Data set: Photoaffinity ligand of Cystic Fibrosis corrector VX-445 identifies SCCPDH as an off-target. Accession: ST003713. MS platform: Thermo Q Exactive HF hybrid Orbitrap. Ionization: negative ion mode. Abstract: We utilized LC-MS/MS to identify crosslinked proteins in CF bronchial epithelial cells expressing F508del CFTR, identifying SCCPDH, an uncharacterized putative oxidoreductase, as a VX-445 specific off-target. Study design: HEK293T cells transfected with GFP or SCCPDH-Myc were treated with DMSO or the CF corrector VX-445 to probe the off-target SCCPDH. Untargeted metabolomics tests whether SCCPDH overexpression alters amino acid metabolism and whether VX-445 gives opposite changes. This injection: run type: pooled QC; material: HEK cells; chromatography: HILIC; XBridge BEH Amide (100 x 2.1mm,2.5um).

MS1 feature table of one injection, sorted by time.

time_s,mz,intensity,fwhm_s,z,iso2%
423,242.055,3.2e4,4,-,-
423,405.017,2.7e4,17,-,-
423,134.865,1.1e5,8,-,-
423,136.862,9.8e4,44,-,-
423,264.037,7.8e4,4,-,-
423,276.991,2.1e4,62,-,-
424,134.864,2.0e5,29,-,-
424,187.941,2.0e5,5,-,-
424,202.997,6.8e4,7,-,-
424,229.937,4.2e4,6,-,-
424,241.010,3.7e4,12,-,-
424,220.988,3.3e4,6,-,-
424,217.013,2.9e4,6,-,-
424,186.934,2.7e4,5,-,-
424,299.016,2.6e4,6,-,-
424,267.010,3.7e4,7,-,-
424,233.971,3.6e4,7,-,-
424,285.001,3.5e4,6,-,-
424,378.020,3.4e4,3,-,-
424,252.994,3.2e4,6,-,-
424,322.069,2.8e4,4,-,-
424,455.014,2.6e4,12,-,-
424,116.995,2.5e4,10,-,-
424,399.010,2.4e4,8,-,-
424,391.001,2.3e4,66,-,-
424,334.998,2.3e4,9,-,-
424,367.004,2.2e4,9,-,-
424,138.984,4.9e4,6,-,-
424,305.079,4.4e4,4,-,-
424,431.016,2.6e4,9,-,-
424,233.930,2.2e4,6,-,-
424,497.173,5.2e4,4,1,-
425,287.052,1.4e5,5,-,-
425,349.084,1.3e5,3,1,-
425,235.003,4.5e4,6,-,-
425,303.083,4.0e4,4,-,-
425,185.006,5.2e4,6,-,-
425,317.007,2.9e4,7,-,-
425,371.066,6.3e4,4,-,-
425,248.922,2.3e4,5,-,-
426,222.978,1.3e5,4,-,-
426,251.913,4.3e4,4,-,-
426,230.944,3.3e4,11,-,-
426,208.962,2.7e4,7,-,-
426,190.951,2.1e4,5,-,-
427,244.960,1.3e5,6,-,-
427,178.972,8.5e4,10,-,-
427,356.953,4.8e4,5,-,-
427,378.934,3.9e4,5,-,-
427,312.947,3.1e4,6,-,-
427,217.119,3.0e4,5,-,-
429,346.993,4.9e4,5,1,-
429,210.910,2.9e4,9,-,-
430,278.898,2.4e4,8,-,-
430,246.960,2.2e4,9,-,-
430,434.215,2.5e4,5,-,-
431,373.209,1.1e5,5,-,-
434,127.051,6.9e4,4,-,-
435,106.040,4.8e4,1,-,-
436,347.075,3.5e4,5,-,-
437,374.094,4.6e4,4,-,-
437,192.033,3.6e4,8,-,-
437,135.029,1.4e5,2,-,-
437,146.965,8.0e4,13,-,-
437,393.066,2.3e4,6,-,-
438,231.098,9.7e4,4,-,-
438,203.028,2.3e5,3,1,-
438,430.157,7.1e4,4,1,-
438,146.987,3.0e4,15,-,-
438,152.996,3.0e4,16,-,-
438,96.970,1.5e5,17,-,-
438,252.026,8.4e4,8,-,-
438,144.991,3.8e4,16,-,-
438,253.915,2.3e4,9,-,-
438,215.103,3.9e4,5,-,-
439,135.029,2.1e5,2,1,-
439,202.997,8.0e4,13,-,-
439,185.006,4.1e4,12,-,-
439,323.013,3.7e4,14,-,-
439,383.015,2.6e4,13,-,-
439,465.018,2.4e4,11,-,-
439,415.021,2.3e4,12,-,-
439,103.003,2.3e4,11,-,-
439,176.009,6.2e4,10,-,-
439,373.010,3.4e4,15,-,-
439,333.018,2.3e4,13,-,-
439,162.998,2.2e4,14,-,-
439,433.012,2.1e4,13,-,-
439,203.028,2.4e5,5,-,-
439,110.985,2.3e5,2,-,-
439,410.087,1.3e5,5,-,-
439,327.005,8.8e4,8,-,-
439,378.037,7.3e4,4,1,-
439,72.009,6.0e4,4,-,-
439,291.029,5.6e4,7,-,-
439,230.043,5.3e4,5,-,-
439,551.128,2.9e4,4,-,-
439,332.032,2.9e4,4,-,-
439,468.199,2.4e4,4,-,-
439,105.019,2.3e4,11,-,-
